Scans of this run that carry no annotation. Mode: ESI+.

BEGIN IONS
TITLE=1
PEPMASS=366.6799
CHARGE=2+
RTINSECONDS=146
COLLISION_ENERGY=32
70.0290 12
70.0653 41
71.0694 6
72.0810 29
84.0443 29
84.0811 13
87.0552 25
88.0394 9
96.0450 13
101.0713 11
102.0551 38
116.0712 30
124.0396 24
129.1021 24
130.0870 9
141.0660 78
147.1128 14
159.0768 100
185.0558 7
187.0716 50
226.1213 6
239.1501 8
240.1362 10
244.1291 7
257.1614 14
258.1447 25
272.1242 9
275.1743 13
289.1518 5
355.1640 6
357.6739 7
431.2617 10
501.2515 5
502.2423 15
546.2883 51
547.2885 8
END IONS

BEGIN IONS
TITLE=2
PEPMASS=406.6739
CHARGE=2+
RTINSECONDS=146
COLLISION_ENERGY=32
72.0809 28
84.0446 39
84.0552 5
84.0812 19
88.0390 7
101.0708 12
102.0551 37
110.0714 7
129.1023 41
134.0448 7
156.0270 8
239.1525 14
240.1339 12
257.1613 5
262.1397 11
267.0592 11
279.1461 5
284.6367 5
319.1481 5
324.1644 7
337.1522 6
340.1560 5
342.1522 11
355.1613 24
356.1642 5
373.1740 8
383.1561 8
397.6686 100
398.1723 31
400.1818 5
406.6744 90
435.2326 9
546.2866 9
568.2701 7
683.2935 6
772.3461 13
END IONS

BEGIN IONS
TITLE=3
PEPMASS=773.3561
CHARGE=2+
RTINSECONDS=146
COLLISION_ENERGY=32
110.0714 46
129.1025 4
167.0923 3
178.0606 1
187.1442 9
195.0878 6
216.0984 1
225.0984 5
266.1615 3
276.1555 5
290.1617 2
314.1378 2
323.1830 1
334.1891 2
352.1987 7
413.2160 3
468.1877 1
470.2355 3
592.7651 2
607.2984 3
657.2838 2
657.7827 1
666.2900 12
666.7907 5
682.3141 2
699.8317 5
700.3198 2
725.2836 2
764.3530 5
764.8448 3
773.3625 100
864.3909 1
919.3539 2
1047.4729 1
1194.5156 5
1195.4673 1
END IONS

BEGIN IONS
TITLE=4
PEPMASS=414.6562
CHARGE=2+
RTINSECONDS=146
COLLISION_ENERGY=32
84.0445 28
84.0806 27
102.0554 17
110.0721 17
129.1020 16
170.5691 9
226.1018 36
226.6018 14
228.0826 8
234.6155 8
235.1104 9
247.1089 11
260.6127 16
261.1068 10
274.6125 11
275.1047 8
283.6167 42
284.1115 29
292.6225 36
327.1302 8
330.1330 8
338.6426 9
339.1328 43
339.6277 23
347.6473 11
348.1385 64
348.6368 18
350.1348 35
350.6388 10
357.1442 15
396.6454 26
397.1414 14
405.1553 9
405.6503 95
406.1492 43
414.6564 100
END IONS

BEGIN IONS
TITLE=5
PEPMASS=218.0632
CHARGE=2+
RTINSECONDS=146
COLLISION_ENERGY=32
60.0811 12
85.0285 100
89.0233 4
107.0492 6
136.0752 2
144.1019 4
159.0655 51
180.5471 13
183.9120 8
189.5527 6
199.9439 3
200.1284 2
201.9223 3
203.0588 6
END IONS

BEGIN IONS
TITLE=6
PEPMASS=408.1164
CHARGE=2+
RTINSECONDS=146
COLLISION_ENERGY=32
70.0288 25
70.0652 60
84.0448 62
84.0815 61
86.0965 34
87.0559 19
88.0394 100
101.0717 21
102.0557 31
110.0710 49
129.0668 28
129.1018 65
133.0605 65
227.0677 24
244.0956 25
258.0573 21
260.1231 16
280.5704 18
283.5707 15
289.5743 15
295.5711 15
298.5800 18
318.0763 17
327.0812 15
355.5979 16
370.6005 34
381.1355 16
389.6510 22
390.1176 23
390.6025 21
398.6680 60
399.1052 91
399.6165 26
403.2116 39
408.1105 70
420.0629 15
END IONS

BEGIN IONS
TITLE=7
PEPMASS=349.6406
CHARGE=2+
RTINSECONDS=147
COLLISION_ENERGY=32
54.5155 10
55.1223 9
70.0652 12
72.9259 10
74.0600 15
84.0446 34
84.0807 16
88.0394 32
102.0541 10
110.0716 100
114.0551 13
120.0657 28
129.1036 18
136.0390 29
140.0343 23
157.8819 12
203.0597 16
221.1041 29
226.5947 12
239.1136 17
240.0990 11
249.0985 27
257.1307 12
280.0937 13
283.6142 20
284.1060 18
292.6212 34
332.1281 15
341.1213 17
341.6269 21
368.1573 17
END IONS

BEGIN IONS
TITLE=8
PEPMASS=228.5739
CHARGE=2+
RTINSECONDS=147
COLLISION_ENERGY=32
55.9347 8
70.0652 8
84.0445 20
86.0968 14
102.0547 4
110.0719 10
114.0551 4
116.0702 5
126.0557 4
142.0864 11
156.0762 10
157.5549 5
164.1075 7
165.9030 4
169.5554 8
182.1174 42
183.9123 100
184.9136 8
185.9274 6
192.9811 4
196.9203 7
201.9228 34
202.9242 4
203.9402 7
206.0630 36
206.5639 5
209.9299 4
210.9908 10
211.9919 5
213.9233 20
214.9255 5
219.9342 6
220.0628 5
228.5738 6
230.9978 15
247.0138 8
END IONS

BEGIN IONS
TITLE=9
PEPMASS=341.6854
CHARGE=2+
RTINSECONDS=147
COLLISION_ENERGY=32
79.9503 12
84.0441 31
86.0967 18
96.9858 11
110.0720 100
156.0774 71
160.4545 13
269.1270 16
341.6892 69
END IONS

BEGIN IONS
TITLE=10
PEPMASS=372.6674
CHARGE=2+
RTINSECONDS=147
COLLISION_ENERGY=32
70.0292 8
70.0653 100
84.0446 8
87.0555 33
88.0393 26
102.0546 16
112.0876 9
116.0709 70
129.1028 8
157.0608 5
171.0779 7
181.0616 8
185.0559 5
195.0766 6
196.0606 9
199.0721 12
216.0979 23
226.0830 9
227.0697 5
244.0928 11
255.1114 6
272.1327 7
315.6328 4
326.1252 16
334.6371 9
347.1257 5
354.6556 7
355.6426 26
356.1425 7
386.2128 11
498.2025 5
501.2403 32
502.2491 6
596.1911 5
630.2653 10
640.2597 7
END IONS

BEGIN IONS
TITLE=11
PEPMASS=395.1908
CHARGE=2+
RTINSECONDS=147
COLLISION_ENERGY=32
72.0809 63
83.0607 5
84.0446 54
84.0809 29
88.0395 7
101.0717 11
102.0550 22
120.0806 9
129.0681 5
129.1024 100
134.0449 23
139.0502 5
157.0988 6
181.0598 15
199.0749 6
210.0863 4
222.1244 8
226.1202 12
227.0670 10
239.1537 17
240.1347 40
245.1154 6
262.1406 43
272.1237 6
284.0886 13
319.1432 5
337.1517 35
355.1618 62
372.1880 18
373.1716 49
378.1602 5
383.1601 13
390.2002 21
400.1848 6
489.2666 6
546.2769 4
END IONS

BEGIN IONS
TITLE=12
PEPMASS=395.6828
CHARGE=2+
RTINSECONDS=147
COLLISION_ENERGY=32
70.0287 6
72.0809 69
84.0445 58
84.0808 31
88.0395 8
101.0718 16
102.0554 21
129.0674 7
129.1026 100
129.1248 5
130.1048 5
134.0450 20
139.0498 6
157.0971 6
181.0623 15
222.1241 8
226.1185 10
227.0672 14
228.1339 5
239.1509 21
240.1344 38
245.1157 6
262.1398 41
284.0882 11
319.1429 6
337.1485 36
355.1603 62
356.1654 10
372.1884 19
373.1735 50
378.1680 7
383.1541 14
390.1990 19
400.1869 9
489.2624 7
546.2961 6
END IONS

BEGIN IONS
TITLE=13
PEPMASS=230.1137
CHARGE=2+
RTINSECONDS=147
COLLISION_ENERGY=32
70.0647 29
82.0649 18
84.0447 60
85.0284 21
86.0968 77
98.0962 64
110.0600 100
116.0705 23
127.0357 15
128.0706 25
128.1068 26
135.9037 16
136.9040 17
140.1069 41
142.0859 15
156.5876 81
156.6112 15
165.5919 27
170.9120 27
175.1183 48
183.9131 16
185.9069 50
195.0822 14
196.0596 38
202.1430 15
203.9152 26
205.9330 18
211.9275 18
212.1268 44
215.9133 18
231.9974 26
233.9232 20
285.0900 15
286.1472 35
304.1624 31
370.9944 15
END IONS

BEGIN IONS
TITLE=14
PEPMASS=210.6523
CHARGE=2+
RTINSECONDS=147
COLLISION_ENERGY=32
58.0655 9
72.0807 2
84.0806 11
85.0761 26
98.5940 7
112.1122 97
113.1163 5
119.0492 3
121.0649 3
123.0433 8
129.1389 38
130.1418 3
136.0756 9
147.0449 5
149.9616 2
156.1509 3
162.0915 43
163.0952 3
164.1064 7
165.0546 24
196.9216 3
202.1388 17
202.6424 3
208.0971 100
209.1003 8
210.6535 4
213.2094 7
229.0045 3
292.1664 2
363.2401 10
END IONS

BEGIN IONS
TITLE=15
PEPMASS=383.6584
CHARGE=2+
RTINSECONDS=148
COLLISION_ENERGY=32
56.0498 10
60.0446 4
70.0652 7
72.0810 13
74.0600 6
83.0600 2
84.0444 28
84.0809 8
86.0963 8
88.0394 3
102.0552 8
110.0717 52
111.0751 4
116.0713 2
129.1031 9
130.0491 2
132.1026 5
148.0604 4
166.0612 6
167.0918 2
195.0861 6
225.0957 3
234.1214 2
251.1493 5
266.0743 3
276.1618 3
335.1297 11
335.6359 5
355.1556 3
375.1446 5
381.1005 2
383.6585 100
386.2197 4
438.8496 3
439.1929 3
744.3179 4
END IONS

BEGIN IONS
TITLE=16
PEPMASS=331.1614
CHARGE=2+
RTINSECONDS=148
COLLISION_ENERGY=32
55.0538 5
70.0289 44
72.0809 62
74.0242 6
84.0441 10
84.0805 24
88.0388 10
89.6143 4
101.0708 15
127.0497 11
129.1022 100
130.1071 6
134.0449 12
145.0616 24
157.0976 9
173.0253 4
173.0542 17
203.2026 4
222.1234 5
226.1180 39
235.7517 4
239.1522 22
240.1335 26
244.1298 5
245.1339 10
262.1400 24
272.1249 5
313.6459 5
322.6465 4
331.1576 14
372.1916 21
373.1733 36
390.1949 19
489.2643 7
546.2836 11
547.2999 4
END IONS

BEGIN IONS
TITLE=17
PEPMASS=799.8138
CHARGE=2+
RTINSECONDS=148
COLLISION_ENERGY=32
110.0719 100
129.1029 26
172.6068 19
489.7677 20
726.2903 28
726.8102 23
777.8002 41
778.2949 73
778.8172 22
791.3018 45
1046.5657 22
END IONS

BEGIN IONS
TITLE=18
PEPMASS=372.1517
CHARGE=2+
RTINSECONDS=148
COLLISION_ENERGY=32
70.0293 8
70.0652 100
84.0448 8
87.0554 36
88.0396 26
102.0553 15
112.0877 10
116.0707 67
136.0409 5
171.0783 6
181.0604 6
185.0564 7
195.0780 7
196.0619 11
199.0721 9
216.0967 19
226.0836 10
226.1330 5
227.0660 7
244.0938 12
255.1081 11
272.1338 5
277.1108 5
320.6459 6
326.1218 13
334.6375 11
354.6533 5
355.6387 24
386.2119 11
501.2422 38
515.2309 5
596.1909 7
612.2626 6
629.2523 8
630.2679 15
640.2698 9
END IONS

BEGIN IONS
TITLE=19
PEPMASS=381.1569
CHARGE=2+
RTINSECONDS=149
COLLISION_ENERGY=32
60.0448 13
70.0291 5
70.0653 100
76.0397 9
84.0442 8
88.0393 18
133.0613 33
136.0764 6
145.0615 5
147.0756 5
157.0979 8
163.0716 21
172.0724 5
185.0934 8
186.0932 4
202.0832 7
226.0838 6
227.0676 12
237.5988 5
238.0785 4
242.1139 13
244.0913 20
259.1026 7
260.1239 15
277.6166 7
283.0997 4
286.1263 10
312.6159 5
321.1325 4
329.1412 5
354.6241 4
372.6501 5
484.1909 6
500.2115 4
502.1911 11
728.5421 4
END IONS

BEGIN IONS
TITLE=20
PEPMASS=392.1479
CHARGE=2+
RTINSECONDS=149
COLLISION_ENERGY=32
70.0285 10
70.0654 54
76.0393 13
84.0444 23
88.0396 85
98.0240 10
110.0718 13
133.0608 93
149.0244 39
184.0715 10
185.0541 18
209.0583 11
226.0808 14
227.0648 19
244.0925 38
254.1253 31
260.1247 11
276.5960 15
282.0419 10
282.1066 16
299.0678 20
317.0805 10
336.5938 13
343.1111 11
345.1139 12
369.1370 14
374.6233 28
375.1204 11
382.6357 53
383.1331 28
383.6311 15
483.1855 10
524.1718 10
540.2032 100
541.2001 12
651.2350 10
END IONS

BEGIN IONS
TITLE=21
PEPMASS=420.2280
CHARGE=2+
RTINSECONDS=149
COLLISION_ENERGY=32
70.0652 11
84.0445 21
85.0761 15
86.0963 10
102.0550 14
110.0715 74
112.0873 10
112.1125 26
113.0712 3
115.0868 8
129.1389 25
156.0770 28
166.1140 4
195.0773 3
208.0965 8
213.2067 7
222.6568 10
230.6346 4
241.0837 4
286.1500 10
286.6447 6
287.1792 10
291.1861 10
292.1658 41
295.1562 24
295.6577 4
313.1683 6
342.6934 13
343.1896 12
351.6983 100
352.2000 25
355.7075 12
402.7137 5
411.2227 12
411.7174 16
412.2178 4
END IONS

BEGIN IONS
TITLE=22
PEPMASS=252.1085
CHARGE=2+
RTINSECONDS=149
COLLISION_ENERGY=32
70.0656 24
72.0810 11
82.0655 24
84.0444 100
85.0288 17
102.0550 16
108.0448 30
112.0880 12
116.0707 22
126.0556 16
135.0181 15
136.0400 17
136.0770 12
154.0506 29
158.0935 11
162.5869 13
175.1193 60
189.0995 12
193.0937 11
197.0975 23
198.1079 13
199.0947 82
199.5978 14
206.0933 68
207.1103 23
211.0943 41
211.5968 10
220.1005 14
225.0938 27
227.1031 10
229.0580 10
234.0971 23
269.1257 10
286.1511 99
287.1430 14
304.1619 20
END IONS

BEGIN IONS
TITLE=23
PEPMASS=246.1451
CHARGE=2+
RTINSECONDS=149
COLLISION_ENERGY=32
60.0448 9
69.0702 3
72.0808 3
84.0442 4
84.0808 14
85.0285 2
86.0964 22
87.0316 2
88.0391 3
98.0964 4
106.0501 12
108.0446 2
114.0556 4
115.0398 2
126.0544 9
129.1030 4
131.0581 11
140.1071 9
153.1025 2
157.0619 6
164.1072 4
182.1176 31
183.9126 12
186.1133 12
200.1284 100
201.9229 3
210.1138 4
213.9242 7
218.1392 16
219.6210 4
227.9400 9
228.1234 44
231.9310 2
299.2050 3
368.2253 3
END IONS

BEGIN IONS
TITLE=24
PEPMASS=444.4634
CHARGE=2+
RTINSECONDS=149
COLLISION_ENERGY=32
70.0294 2
83.0603 4
84.0444 20
84.0807 25
86.0969 19
88.0395 5
93.0453 3
101.0711 5
102.0548 9
105.0655 4
106.0501 10
110.0716 100
111.0749 4
129.1024 26
138.0668 3
152.0833 3
167.0923 4
178.0600 3
181.0622 3
195.0864 11
225.0975 7
226.1220 3
305.1356 2
323.1750 2
395.5091 5
411.2033 3
413.6931 3
438.5360 4
438.8633 7
439.7030 4
439.9580 6
440.2162 3
444.4602 9
468.1819 5
528.2806 2
596.2512 3
END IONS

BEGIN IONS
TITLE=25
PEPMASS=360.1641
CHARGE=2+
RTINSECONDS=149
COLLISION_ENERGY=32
60.0447 7
74.0600 22
84.0445 34
84.0808 26
102.0552 37
106.0501 16
129.1024 100
129.1245 4
130.0500 5
139.0865 6
140.0708 59
141.1018 5
145.0613 8
150.0544 5
163.0716 7
167.0819 20
168.0654 4
169.0611 5
171.0771 7
185.0923 39
195.0756 12
213.0879 20
216.1346 20
236.1135 8
245.1183 7
273.1582 6
291.1662 15
304.6479 5
342.1530 11
351.1583 8
366.1779 5
378.1996 26
379.2029 5
384.1886 7
489.2293 18
507.2433 11
END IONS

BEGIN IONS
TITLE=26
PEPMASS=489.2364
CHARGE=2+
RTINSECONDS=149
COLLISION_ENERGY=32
70.0658 7
84.0441 7
84.0810 8
110.0714 22
112.0873 5
129.1025 18
175.1192 9
262.1415 7
406.9053 6
474.2302 23
474.7323 11
489.2391 100
END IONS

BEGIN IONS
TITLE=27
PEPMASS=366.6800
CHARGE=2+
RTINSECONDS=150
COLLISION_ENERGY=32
51.9771 6
70.0650 13
72.0811 22
72.7219 6
84.0446 35
84.0808 13
88.0395 7
96.0447 11
101.0719 16
102.0548 38
110.0711 17
116.9684 6
124.0401 19
125.1345 6
126.0555 7
129.1030 24
130.0504 20
130.0868 10
136.0761 14
138.0548 39
141.0660 69
147.0778 29
147.1137 12
159.0766 100
168.0655 15
187.0714 42
190.0719 5
193.0983 15
257.1628 9
258.1447 20
272.1280 10
275.1728 13
431.2646 13
495.2354 7
546.2903 47
547.2809 7
END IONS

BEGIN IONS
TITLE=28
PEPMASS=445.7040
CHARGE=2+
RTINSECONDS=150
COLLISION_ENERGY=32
83.0604 8
84.0445 39
84.0809 27
101.0710 8
102.0552 13
110.0714 55
129.0685 6
129.1024 32
136.0759 66
148.0597 7
167.0911 13
178.0598 5
195.0840 21
212.1026 19
213.0858 9
230.1117 5
240.0969 10
241.0824 8
259.1274 5
266.1619 7
276.1558 20
317.1524 7
323.1848 6
358.1513 8
363.1723 19
363.6696 7
372.6720 5
413.2150 5
427.6943 6
428.1894 10
436.6988 62
437.1931 100
437.6922 27
445.7054 20
470.2393 10
633.2969 7
END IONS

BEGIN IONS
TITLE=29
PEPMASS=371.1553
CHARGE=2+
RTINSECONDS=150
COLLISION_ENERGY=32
62.8405 5
74.3329 5
79.0023 5
80.5987 5
84.0448 13
84.0810 30
102.0553 17
129.1025 100
140.0694 6
147.1145 5
181.0948 6
183.3837 6
198.1257 9
209.0920 9
216.1371 25
362.6367 7
371.1571 62
719.3248 18
END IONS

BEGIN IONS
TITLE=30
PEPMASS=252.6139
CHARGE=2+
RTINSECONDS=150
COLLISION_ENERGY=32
70.0649 8
75.0552 13
84.0446 36
110.0719 85
131.0532 9
136.0760 100
137.0795 8
150.0661 8
154.0506 9
156.0778 9
165.0556 16
166.0606 11
175.1196 16
176.0816 27
182.0803 25
199.0955 22
204.0764 8
206.0939 25
211.0980 16
215.5904 36
220.1180 10
221.1033 88
225.0926 9
235.5875 95
236.0883 23
244.1001 24
248.1147 9
249.0987 97
250.1007 9
261.0997 23
286.1495 31
288.1088 8
289.0933 19
319.1416 20
430.1743 53
431.1730 10
END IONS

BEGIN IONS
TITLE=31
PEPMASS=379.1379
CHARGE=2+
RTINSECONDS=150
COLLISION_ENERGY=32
60.0446 11
72.0808 7
84.0442 22
84.0804 23
88.0394 14
102.0550 7
110.0713 66
129.1021 23
145.6976 5
209.1394 6
280.5866 6
298.6029 13
302.7638 9
304.6013 9
313.6057 11
317.6111 7
320.6168 10
325.1521 7
326.6164 12
327.1098 10
335.6198 23
342.1179 12
348.1174 9
357.1145 14
361.1183 9
364.1303 11
370.1291 42
370.6330 12
379.1350 100
END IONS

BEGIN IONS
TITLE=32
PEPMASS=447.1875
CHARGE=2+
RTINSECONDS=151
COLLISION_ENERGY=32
72.0806 14
83.0604 11
84.0444 47
84.0809 40
85.0477 7
86.0966 7
101.0708 14
102.0548 14
110.0714 100
111.0751 8
112.0879 9
129.1021 36
130.1055 6
136.0763 43
137.0795 17
164.0824 7
167.0877 8
187.1447 16
195.0862 20
212.1030 15
221.1010 8
249.0995 6
276.1536 12
364.1730 12
373.1740 9
373.6699 7
394.1814 9
403.1602 7
425.1909 15
428.6890 7
429.1871 12
437.7035 58
438.1938 100
438.6916 15
447.1898 46
525.2371 12
END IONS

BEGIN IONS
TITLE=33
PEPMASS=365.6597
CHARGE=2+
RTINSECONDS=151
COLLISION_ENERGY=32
70.0289 14
70.0657 90
75.1406 15
84.0446 46
84.0806 35
87.0550 40
88.0394 33
110.0717 32
112.1122 20
116.0712 50
129.1382 33
138.0357 13
138.0558 100
152.3740 14
152.7600 14
168.0662 48
176.0087 14
196.0557 16
204.0882 14
208.8422 16
220.0617 19
501.2426 21
END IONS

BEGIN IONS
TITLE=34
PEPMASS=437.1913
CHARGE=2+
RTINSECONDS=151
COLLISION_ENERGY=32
72.0804 3
83.0604 4
84.0445 36
84.0809 18
102.0542 12
110.0715 48
119.0491 3
122.0710 4
129.0663 4
129.1021 20
130.0498 5
136.0758 85
137.0788 5
148.0611 8
167.0906 13
178.0604 5
195.0860 23
212.1054 7
213.0887 5
240.0970 4
241.0803 5
259.1304 4
266.1607 6
276.1562 16
288.1468 3
317.1523 14
358.1489 5
363.1732 5
372.6670 5
413.2136 3
428.1895 8
428.6861 6
435.1949 3
437.1907 100
470.2352 11
633.2855 3
END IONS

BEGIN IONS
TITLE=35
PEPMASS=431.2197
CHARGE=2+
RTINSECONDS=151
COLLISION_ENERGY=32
84.0805 7
109.8780 6
110.0715 18
116.8274 5
120.0808 8
129.1021 7
222.1080 8
249.0965 8
250.1012 7
353.6817 6
362.6891 23
363.1916 7
422.2057 13
422.7134 11
431.2177 100
END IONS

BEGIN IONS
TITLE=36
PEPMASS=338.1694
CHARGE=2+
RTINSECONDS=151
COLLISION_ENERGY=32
53.3126 7
57.2363 10
70.0658 16
72.0811 15
84.0446 44
84.0811 15
86.0965 9
102.0566 11
110.0714 100
129.1033 29
130.0854 14
132.8623 10
147.1138 23
156.0777 23
176.0667 21
209.0950 12
217.6613 9
218.8690 8
219.8682 8
240.1384 14
258.1472 28
266.3918 9
275.1723 11
302.6881 27
315.6758 18
355.1587 11
458.6323 10
END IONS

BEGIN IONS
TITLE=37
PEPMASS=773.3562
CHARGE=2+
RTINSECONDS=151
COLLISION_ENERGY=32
110.0717 44
181.6669 4
187.1462 7
195.0892 7
225.0989 4
276.1554 6
352.2003 8
666.2908 10
696.8813 5
764.3665 5
764.8434 10
773.3599 100
END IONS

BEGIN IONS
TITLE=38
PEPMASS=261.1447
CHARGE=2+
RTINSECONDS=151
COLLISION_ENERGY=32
70.0657 16
84.0809 30
86.0958 42
130.0861 13
148.0591 19
261.1412 100
491.7224 14
END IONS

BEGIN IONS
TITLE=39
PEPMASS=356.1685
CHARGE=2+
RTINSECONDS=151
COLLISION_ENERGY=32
54.9602 3
60.0447 16
70.0289 8
70.0653 5
70.6883 4
73.1070 4
84.0441 24
84.0810 33
84.1627 3
85.0759 5
86.0965 23
87.0555 4
88.0395 34
106.0505 19
106.6249 4
110.0715 100
112.1121 11
129.1023 25
129.1394 12
133.0601 6
156.0764 6
166.8823 4
195.0853 9
209.1393 6
228.1706 16
230.6332 9
287.1794 16
287.6809 7
336.9145 12
337.1638 9
338.9161 5
351.9081 6
352.1565 6
386.2084 6
387.8676 5
430.5436 6
END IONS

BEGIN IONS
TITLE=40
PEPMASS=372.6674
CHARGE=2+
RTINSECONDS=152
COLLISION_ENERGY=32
70.0652 80
75.0555 8
84.0444 32
84.0808 42
87.0555 26
88.0392 21
102.0550 20
103.0541 9
110.0720 37
112.0875 8
116.0705 46
120.0809 100
129.1020 70
136.0766 32
157.0605 10
167.0920 10
169.0618 8
181.0599 7
195.0869 16
196.0574 7
216.0970 10
240.1365 7
247.1091 16
355.1606 11
355.6436 15
356.1441 11
363.6638 10
372.6698 63
386.2093 10
423.2162 8
441.8937 7
442.2261 14
447.8995 10
448.2420 14
481.1790 7
501.2469 17
END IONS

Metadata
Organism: Homo sapiens
Acquired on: Thermo Q Exactive HF-X Orbitrap
Sample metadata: material: seminal plasma; clinical group: low semen quality; birth outcome: Live birth; seminal quality: LSQ; chromatography: Reversed phase; Acquity UPLC HSS T3 C18 (100 x 2.1mm, 1.8um)
Dataset: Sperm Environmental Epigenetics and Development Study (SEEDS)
